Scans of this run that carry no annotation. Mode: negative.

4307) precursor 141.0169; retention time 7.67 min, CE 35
mz,intensity
59.014,999

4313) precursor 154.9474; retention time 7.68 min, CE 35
mz,intensity
59.014,999
76.970,23
154.947,226

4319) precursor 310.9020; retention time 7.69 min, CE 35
mz,intensity
214.914,51
232.924,79
274.880,999
292.891,303

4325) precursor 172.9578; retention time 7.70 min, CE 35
mz,intensity
76.970,40
77.969,49
155.947,999

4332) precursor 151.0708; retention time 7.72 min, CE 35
mz,intensity
54.894,20
59.013,62
86.051,367
88.067,999
93.025,22
106.077,909
107.050,49
109.040,23
123.056,26
133.060,25
136.016,61
151.070,346

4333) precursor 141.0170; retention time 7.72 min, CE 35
mz,intensity
59.014,999
59.985,27
60.017,913
115.030,120

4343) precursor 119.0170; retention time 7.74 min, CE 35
mz,intensity
59.013,999

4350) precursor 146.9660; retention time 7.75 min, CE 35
mz,intensity
61.988,999

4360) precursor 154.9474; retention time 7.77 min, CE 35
mz,intensity
59.014,999
76.970,26
154.947,255

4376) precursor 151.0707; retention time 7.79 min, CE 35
mz,intensity
59.014,48
86.051,344
88.067,998
106.077,999
109.041,26
123.045,22
123.056,24
133.060,28
136.016,84
151.070,387

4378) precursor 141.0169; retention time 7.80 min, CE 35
mz,intensity
59.013,999

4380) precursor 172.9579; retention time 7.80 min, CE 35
mz,intensity
76.970,32
77.969,42
155.947,999

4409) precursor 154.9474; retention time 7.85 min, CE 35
mz,intensity
59.014,999
76.970,22
154.947,239

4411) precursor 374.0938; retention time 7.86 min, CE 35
mz,intensity
214.913,50
232.924,138
254.906,134
274.880,809
292.891,337
314.873,999
332.883,159
355.852,36
368.853,20

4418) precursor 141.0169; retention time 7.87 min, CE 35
mz,intensity
59.014,999

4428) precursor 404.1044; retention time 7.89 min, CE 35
mz,intensity
68.022,318
78.049,313
109.969,404
112.086,339
148.811,447
172.127,335
191.041,357
201.003,391
208.979,359
344.116,999
404.105,561

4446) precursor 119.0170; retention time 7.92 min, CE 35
mz,intensity
59.014,999

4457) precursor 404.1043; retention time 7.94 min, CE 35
mz,intensity
118.010,999
216.264,867
236.014,954
373.822,878
383.807,922

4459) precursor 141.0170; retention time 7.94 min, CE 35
mz,intensity
59.014,999

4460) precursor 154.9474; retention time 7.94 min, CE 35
mz,intensity
59.014,999
76.970,23
154.947,181

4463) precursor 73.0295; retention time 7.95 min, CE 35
mz,intensity
72.993,411
73.029,999

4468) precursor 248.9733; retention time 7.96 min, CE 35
mz,intensity
59.014,29
75.008,110
96.115,22
169.159,23
248.973,999

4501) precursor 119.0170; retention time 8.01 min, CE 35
mz,intensity
59.014,999

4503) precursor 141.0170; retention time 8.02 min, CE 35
mz,intensity
59.014,999

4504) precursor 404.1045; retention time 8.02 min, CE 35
mz,intensity
87.058,580
184.050,672
343.113,788
404.104,999

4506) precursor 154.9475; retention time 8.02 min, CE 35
mz,intensity
59.014,999
76.970,24
154.947,272

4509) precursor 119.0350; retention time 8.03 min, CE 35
mz,intensity
59.014,999

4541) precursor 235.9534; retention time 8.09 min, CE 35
mz,intensity
59.013,22
61.988,999
177.092,23
217.909,72

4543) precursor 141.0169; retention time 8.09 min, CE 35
mz,intensity
59.013,999

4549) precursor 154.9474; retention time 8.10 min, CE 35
mz,intensity
59.014,999
76.970,28
154.947,295

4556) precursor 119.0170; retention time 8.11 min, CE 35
mz,intensity
59.014,999

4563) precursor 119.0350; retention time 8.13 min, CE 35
mz,intensity
59.014,999

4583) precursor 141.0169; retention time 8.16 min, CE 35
mz,intensity
59.014,999

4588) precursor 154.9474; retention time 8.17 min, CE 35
mz,intensity
59.014,999
76.970,26
154.947,295

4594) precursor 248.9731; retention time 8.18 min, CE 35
mz,intensity
56.061,18
75.008,204
134.975,35
142.054,19
166.983,30
178.983,29
248.973,999

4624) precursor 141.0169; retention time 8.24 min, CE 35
mz,intensity
59.013,999

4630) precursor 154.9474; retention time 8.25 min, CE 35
mz,intensity
59.013,999
76.970,26
154.947,297

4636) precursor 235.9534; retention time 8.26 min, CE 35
mz,intensity
59.014,22
61.988,999
177.091,26
217.910,73

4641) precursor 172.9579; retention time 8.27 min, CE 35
mz,intensity
58.029,43
59.014,21
76.970,38
77.969,41
88.040,88
155.947,999

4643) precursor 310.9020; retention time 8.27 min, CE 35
mz,intensity
214.914,36
232.924,75
274.880,999
292.891,328

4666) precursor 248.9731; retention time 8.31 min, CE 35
mz,intensity
75.008,175
108.861,23
115.013,19
119.006,18
121.132,22
166.983,26
178.983,23
205.158,21
216.776,21
233.984,27
242.883,22
248.973,999

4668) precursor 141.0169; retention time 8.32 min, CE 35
mz,intensity
59.013,999

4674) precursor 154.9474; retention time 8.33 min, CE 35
mz,intensity
59.014,999
76.970,26
154.947,305

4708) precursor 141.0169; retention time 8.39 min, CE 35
mz,intensity
59.014,999

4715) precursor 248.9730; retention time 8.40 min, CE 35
mz,intensity
57.067,22
75.008,168
95.905,21
105.036,22
131.125,20
166.984,24
178.983,29
248.973,999

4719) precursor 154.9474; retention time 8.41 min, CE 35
mz,intensity
59.014,999
76.970,23
154.947,313

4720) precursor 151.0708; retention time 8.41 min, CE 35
mz,intensity
59.014,39
71.013,22
86.051,355
88.067,999
106.077,863
107.050,59
108.001,20
123.056,26
133.060,36
136.016,51
151.070,351

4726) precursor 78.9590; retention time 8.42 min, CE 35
mz,intensity
53.279,31
56.094,29
62.964,52
66.765,35
68.005,29
68.418,30
69.677,31
73.548,31
78.959,999

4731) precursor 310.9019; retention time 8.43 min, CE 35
mz,intensity
214.913,43
232.924,75
274.880,999
292.891,323

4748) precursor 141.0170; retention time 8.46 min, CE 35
mz,intensity
59.014,999

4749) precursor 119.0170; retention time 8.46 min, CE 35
mz,intensity
59.014,999

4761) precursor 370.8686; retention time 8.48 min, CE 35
mz,intensity
76.970,6
78.959,8
232.924,5
238.910,8
274.880,119
280.932,6
288.898,6
292.891,50
334.846,8
352.857,133
370.868,999

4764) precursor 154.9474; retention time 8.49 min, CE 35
mz,intensity
59.014,999
76.970,25
154.947,293

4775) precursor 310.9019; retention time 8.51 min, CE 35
mz,intensity
214.914,48
232.924,81
274.880,999
292.891,338

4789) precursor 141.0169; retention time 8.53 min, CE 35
mz,intensity
59.013,999

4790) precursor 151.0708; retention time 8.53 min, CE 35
mz,intensity
59.014,45
86.051,350
88.067,999
106.077,919
107.050,33
109.040,42
115.063,20
123.056,33
133.060,37
136.016,49
148.817,20
151.070,381

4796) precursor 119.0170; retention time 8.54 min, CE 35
mz,intensity
59.013,999

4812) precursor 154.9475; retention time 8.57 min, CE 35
mz,intensity
59.014,999
76.970,22
154.947,197

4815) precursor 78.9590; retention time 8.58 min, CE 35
mz,intensity
50.714,21
54.005,11
62.964,43
66.347,11
67.735,10
76.174,10
78.959,999

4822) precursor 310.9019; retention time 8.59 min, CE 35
mz,intensity
214.913,54
232.924,85
274.880,999
292.891,287

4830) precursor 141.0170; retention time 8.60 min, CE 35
mz,intensity
59.014,999

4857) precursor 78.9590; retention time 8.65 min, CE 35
mz,intensity
50.714,18
51.408,10
57.251,11
59.723,10
62.866,11
62.964,41
70.989,11
72.959,11
78.959,999

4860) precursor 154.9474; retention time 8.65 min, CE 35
mz,intensity
59.013,999
76.970,27
154.947,214

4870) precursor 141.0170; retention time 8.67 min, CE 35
mz,intensity
59.014,999

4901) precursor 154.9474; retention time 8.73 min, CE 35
mz,intensity
59.014,999
154.947,123

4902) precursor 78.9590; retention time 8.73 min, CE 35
mz,intensity
62.964,48
78.959,999

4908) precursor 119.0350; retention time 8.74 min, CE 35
mz,intensity
59.013,999

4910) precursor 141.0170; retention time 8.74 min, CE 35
mz,intensity
59.014,999

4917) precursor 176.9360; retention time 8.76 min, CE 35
mz,intensity
78.959,999
158.925,182
176.935,108

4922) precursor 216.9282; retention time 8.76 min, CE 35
mz,intensity
59.014,24
78.959,798
96.969,999
198.918,59

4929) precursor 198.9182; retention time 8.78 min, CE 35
mz,intensity
59.014,33
78.959,999

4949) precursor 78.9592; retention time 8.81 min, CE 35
mz,intensity
62.964,37
78.959,999

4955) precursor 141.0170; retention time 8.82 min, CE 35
mz,intensity
59.014,999

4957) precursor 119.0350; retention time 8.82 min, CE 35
mz,intensity
59.014,999

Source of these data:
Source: Homo sapiens
Mass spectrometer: Thermo Orbitrap Fusion Lumos Tribrid
Study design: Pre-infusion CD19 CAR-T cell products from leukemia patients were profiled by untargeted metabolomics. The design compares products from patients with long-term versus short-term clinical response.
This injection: material: pre-infusion CD19 CAR-T cells; method: HILIC negative mode; clinical group: leukemia; sample source: CAR-T cells; outcome: Short term responders
Study: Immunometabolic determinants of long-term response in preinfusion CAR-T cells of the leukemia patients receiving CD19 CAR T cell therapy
